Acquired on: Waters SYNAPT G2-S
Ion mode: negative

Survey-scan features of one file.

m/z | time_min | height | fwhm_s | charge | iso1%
398.108 | 3.13 | 4.3e2 | 17 | - | -
480.142 | 3.13 | 2.1e2 | 28 | - | -
459.081 | 3.21 | 9.1e2 | 20 | - | -
455.147 | 3.21 | 5.6e2 | 20 | - | -
331.134 | 3.21 | 5.1e2 | 60 | - | -
478.165 | 3.21 | 4.7e2 | 32 | - | -
157.086 | 3.21 | 3.2e2 | 36 | - | -
225.074 | 3.27 | 8.1e2 | 20 | - | -
399.143 | 3.27 | 7.8e2 | 16 | - | -
357.149 | 3.27 | 7.1e2 | 57 | - | -
366.059 | 3.27 | 6.4e2 | 12 | - | -
246.036 | 3.27 | 5.4e2 | 25 | - | -
271.025 | 3.27 | 4.0e2 | 16 | - | -
409.107 | 3.35 | 7.3e2 | 20 | - | -
283.152 | 3.35 | 6.5e2 | 40 | - | -
269.098 | 3.35 | 6.1e2 | 20 | - | -
333.187 | 3.35 | 6.0e2 | 33 | - | -
416.158 | 3.35 | 5.2e2 | 25 | - | -
275.019 | 3.40 | 1.2e3 | 12 | - | -
445.181 | 3.40 | 8.2e2 | 40 | - | -
507.137 | 3.40 | 7.3e2 | 15 | - | -
497.190 | 3.40 | 5.2e2 | 57 | - | -
189.051 | 3.40 | 4.6e2 | 25 | - | -
215.127 | 3.40 | 4.5e2 | 36 | - | -
431.143 | 3.40 | 4.0e2 | 36 | - | -
386.146 | 3.40 | 3.8e2 | 28 | - | -
224.060 | 3.40 | 3.2e2 | 71 | - | -
547.135 | 3.40 | 1.7e2 | 43 | - | -
283.114 | 3.46 | 9.8e2 | 20 | - | -
521.151 | 3.46 | 9.6e2 | 15 | - | -
370.089 | 3.46 | 8.8e2 | 41 | - | -
539.160 | 3.46 | 7.5e2 | 25 | - | -
267.083 | 3.46 | 2.7e2 | 36 | - | -
451.111 | 3.54 | 1.1e3 | 48 | - | -
313.121 | 3.54 | 6.9e2 | 28 | - | -
251.088 | 3.54 | 6.2e2 | 65 | - | -
191.070 | 3.54 | 5.9e2 | 53 | - | -
400.161 | 3.54 | 4.8e2 | 43 | - | -
304.909 | 3.54 | 3.0e2 | 40 | - | -
444.148 | 3.54 | 2.6e2 | 25 | - | -
